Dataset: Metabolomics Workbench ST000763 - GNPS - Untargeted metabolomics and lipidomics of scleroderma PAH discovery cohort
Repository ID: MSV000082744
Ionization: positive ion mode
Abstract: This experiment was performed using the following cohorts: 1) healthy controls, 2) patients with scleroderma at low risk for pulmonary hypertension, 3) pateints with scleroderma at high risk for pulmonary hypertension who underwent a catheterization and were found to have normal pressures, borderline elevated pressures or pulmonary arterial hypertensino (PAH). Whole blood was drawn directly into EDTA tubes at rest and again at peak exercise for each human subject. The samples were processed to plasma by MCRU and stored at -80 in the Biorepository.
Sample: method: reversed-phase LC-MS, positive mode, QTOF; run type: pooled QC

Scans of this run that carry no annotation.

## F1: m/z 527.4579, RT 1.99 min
328.205(100)
327.202(93)
510.406(41)
133.087(36)
89.061(19)
177.113(16)
134.090(10)
510.187(9)
178.116(7)
283.175(4)
221.138(4)
239.149(4)

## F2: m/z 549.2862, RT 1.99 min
532.277(100)
119.086(25)
120.089(10)
398.205(8)
263.129(6)
133.066(6)
489.217(6)
264.132(5)
377.091(5)
412.184(5)

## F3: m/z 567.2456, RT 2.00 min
567.238(100)
59.062(15)
447.280(11)
403.288(10)
466.196(9)
549.459(8)
550.458(6)
532.438(4)
526.247(4)
509.388(4)
507.334(3)
447.310(3)
526.224(2)
100.111(2)
507.306(2)
213.052(2)
504.403(1)
319.195(1)
259.006(1)
59.088(1)
565.415(1)
550.324(1)
531.431(1)
522.225(1)
522.250(1)

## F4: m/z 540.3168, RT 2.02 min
505.424(100)
523.429(68)
540.314(54)
487.413(49)
482.356(46)
469.397(25)
473.245(18)
104.108(18)
436.176(13)
184.072(12)
375.340(12)
480.165(11)
279.226(8)
327.196(8)
532.363(7)
523.168(7)
522.416(7)
133.080(7)
459.417(7)
405.329(6)
389.344(6)
319.192(6)
469.429(5)
263.236(5)
451.399(5)
406.209(5)
223.168(5)
162.947(4)
473.261(4)
309.208(4)

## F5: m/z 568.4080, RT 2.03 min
510.354(100)
568.407(17)
184.073(12)
492.342(8)

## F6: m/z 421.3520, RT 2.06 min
239.149(100)
404.230(41)
257.003(29)
314.002(20)
133.085(19)
177.111(10)
330.175(10)
320.201(10)
186.085(9)
273.096(9)
403.360(8)
195.120(8)
320.188(7)
89.059(7)
404.247(6)
338.216(5)
259.154(4)

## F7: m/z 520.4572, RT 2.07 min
520.456(100)
503.255(68)
447.191(27)
100.113(17)
313.119(15)

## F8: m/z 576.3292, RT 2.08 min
576.327(100)
531.275(85)
119.086(37)
397.202(16)
263.128(16)
88.113(13)
133.065(8)
411.181(8)
433.155(7)
307.118(5)

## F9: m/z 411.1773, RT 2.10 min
411.176(100)
133.065(57)
310.172(31)
277.109(8)
304.690(7)
296.187(7)
371.233(6)
351.219(4)
243.098(4)
351.189(4)
370.219(4)
351.198(4)
308.141(3)
177.112(3)
213.090(3)
111.042(3)
105.070(3)
393.339(3)
328.180(3)

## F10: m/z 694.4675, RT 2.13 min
694.461(100)
574.416(25)
579.532(20)
100.113(16)
184.073(12)
634.427(8)
573.418(5)
577.494(4)
634.453(4)
595.493(3)
559.464(3)
652.435(2)
634.329(2)
579.559(2)
592.434(2)
407.253(2)
83.087(1)
595.201(1)
677.534(1)

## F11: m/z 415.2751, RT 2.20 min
295.195(100)
355.215(19)
355.251(4)

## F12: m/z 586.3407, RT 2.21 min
487.236(100)
586.337(64)
569.470(22)
551.465(22)
281.247(20)
373.234(15)
235.110(13)
317.267(12)
281.068(10)
466.334(10)
372.236(9)
371.229(7)
279.229(6)
297.242(6)
217.102(6)
133.085(5)
515.444(5)
253.212(5)
533.461(5)
299.257(4)
100.113(4)

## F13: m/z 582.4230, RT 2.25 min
524.372(100)
184.073(32)
483.414(8)
506.359(6)
100.111(5)
565.444(4)

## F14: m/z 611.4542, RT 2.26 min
551.432(100)
295.195(89)
576.466(50)
594.480(47)
524.370(31)
558.459(19)
279.230(11)
355.216(8)
280.235(8)
184.072(7)
404.355(5)
540.451(4)

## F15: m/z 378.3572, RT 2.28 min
279.092(100)
378.356(91)
100.111(11)
257.969(8)
201.044(7)
151.097(5)

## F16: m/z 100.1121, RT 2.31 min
55.058(100)
83.088(69)
100.114(52)

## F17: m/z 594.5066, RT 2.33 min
594.502(100)
559.469(50)
577.483(21)
100.113(18)
279.231(10)
541.460(9)
576.465(8)
558.455(4)
523.451(3)
463.376(3)

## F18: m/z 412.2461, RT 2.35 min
100.112(100)
412.251(83)
311.214(8)
83.087(8)
325.277(6)

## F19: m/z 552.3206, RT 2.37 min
552.321(100)
496.337(24)
331.146(19)
235.146(13)
88.113(12)
184.074(10)
535.288(8)
455.140(6)
465.216(5)
517.426(4)
220.125(4)
100.113(4)
237.166(3)
511.203(3)
494.360(3)
453.371(3)
492.310(3)
516.457(3)
524.384(2)
104.109(2)
478.328(2)
535.424(2)
264.268(2)
223.144(2)
492.225(2)
534.392(1)
517.383(1)
506.357(1)
120.089(1)
417.329(1)
144.071(1)
499.351(1)
498.431(1)
478.308(1)
299.119(1)
465.257(1)

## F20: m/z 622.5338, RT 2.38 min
562.315(100)
184.072(79)
506.290(75)
100.112(53)
459.218(42)
104.108(38)
447.217(32)
503.245(32)
524.372(15)
523.429(13)
327.203(12)
162.945(12)
563.276(10)
587.472(9)
605.477(8)
562.384(7)
323.228(7)
505.416(7)
399.323(6)

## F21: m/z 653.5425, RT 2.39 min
653.543(100)
59.063(11)
371.225(4)
636.297(4)
184.074(1)
593.358(1)
525.375(1)
593.431(1)
580.248(1)
333.206(1)
88.077(1)
185.075(1)
563.311(1)
524.378(1)

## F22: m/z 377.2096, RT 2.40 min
336.185(100)
256.962(12)
377.210(12)
334.172(8)

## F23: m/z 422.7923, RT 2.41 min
422.788(100)
321.209(59)
323.224(30)
184.074(21)
240.105(11)
322.212(7)
362.242(6)
381.241(5)
162.945(5)
112.992(4)
296.050(4)
192.954(3)
166.059(3)
104.109(3)
243.119(3)
236.981(3)
208.005(2)

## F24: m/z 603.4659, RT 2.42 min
321.210(100)
603.465(72)

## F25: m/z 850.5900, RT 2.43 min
850.586(100)
546.354(48)
465.235(11)
487.282(9)
568.336(6)

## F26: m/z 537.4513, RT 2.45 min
537.450(100)
520.406(19)
277.214(17)
479.201(14)
477.319(14)
59.062(8)
348.299(7)
184.076(7)
295.227(6)
100.115(4)
322.226(3)
502.401(3)
438.322(2)
224.171(2)
321.214(2)
223.171(2)
221.151(2)
450.274(2)
420.356(2)
95.090(1)
161.134(1)
295.214(1)

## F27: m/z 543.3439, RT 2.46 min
543.344(100)
506.361(13)
104.107(6)
513.809(5)
459.212(4)
526.431(4)
319.223(3)
506.291(3)
526.462(3)
483.194(2)
341.301(2)
395.186(2)
329.214(2)
503.253(2)
316.948(2)
219.177(1)
472.406(1)
504.796(1)
321.239(1)
330.211(1)
162.946(1)
485.215(1)
89.061(1)
341.320(1)
358.012(1)
447.215(1)
328.199(1)
539.188(1)
301.227(1)
508.445(1)
506.398(1)
498.420(1)
484.257(1)
240.091(1)
86.095(1)
273.254(1)

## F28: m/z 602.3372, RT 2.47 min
602.334(100)
433.153(30)
100.114(11)
377.092(6)
541.225(4)
600.431(3)
539.283(2)
245.000(2)
322.266(2)
321.033(1)

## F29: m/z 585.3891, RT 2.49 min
585.389(100)
220.177(54)
219.173(44)
221.181(21)
568.457(3)
568.360(2)

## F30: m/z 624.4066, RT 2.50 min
624.412(100)
525.374(21)
59.063(15)
524.381(6)
100.112(5)
589.475(5)
607.482(5)
562.315(5)
184.073(5)
561.488(5)
524.365(3)
564.403(2)
606.404(2)
507.329(2)
504.328(2)
186.072(2)
185.074(2)
607.421(2)
607.448(2)
564.216(2)
507.352(2)
571.448(1)
525.442(1)
101.117(1)
221.084(1)
563.189(1)
403.321(1)
606.379(1)
606.466(1)
589.497(1)

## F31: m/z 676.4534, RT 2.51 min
676.453(100)
616.174(73)
184.072(19)

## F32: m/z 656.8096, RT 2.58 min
639.310(100)
637.303(87)
583.249(36)
656.807(30)
581.242(28)
654.329(13)
640.311(12)
582.242(11)
527.184(7)
525.182(7)
638.310(5)
526.185(5)

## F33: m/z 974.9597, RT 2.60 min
637.305(100)
974.956(89)
659.285(72)
654.328(21)
638.309(15)
581.243(14)
639.310(10)
640.313(5)
966.441(5)
655.332(4)

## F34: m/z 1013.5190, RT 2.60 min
736.410(100)
637.305(93)
1013.519(41)
654.330(24)
581.244(11)
974.931(6)

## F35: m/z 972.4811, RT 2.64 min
637.304(100)
654.330(34)
972.479(27)
581.242(15)

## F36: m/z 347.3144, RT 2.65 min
151.095(100)
330.012(51)
89.058(33)
303.025(33)
174.994(25)
133.064(22)
98.987(21)
246.168(15)
84.079(13)
330.265(9)
79.051(8)

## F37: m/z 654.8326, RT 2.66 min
637.305(100)
581.243(47)
638.310(46)
582.246(14)
525.180(13)
337.023(4)

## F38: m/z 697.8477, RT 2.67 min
659.289(100)
637.310(89)
581.240(31)
638.315(30)
100.112(12)
697.839(11)
582.246(9)
525.181(9)
638.163(9)
660.289(6)

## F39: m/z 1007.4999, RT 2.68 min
370.300(100)
369.298(90)
947.511(80)
637.305(43)
371.302(35)
724.404(15)
947.639(14)
1007.510(13)
654.324(12)
724.368(10)
947.416(9)
977.344(8)
659.294(8)
737.281(8)
638.299(8)
736.273(8)
738.430(7)
735.276(7)
887.680(7)
946.495(5)
737.431(5)
371.233(5)
737.300(5)
989.410(5)
353.351(5)
581.247(4)

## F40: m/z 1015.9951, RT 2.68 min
659.281(100)
1015.994(93)
736.412(61)
659.310(15)
736.369(13)
739.420(8)
660.296(6)
953.818(4)
953.883(4)
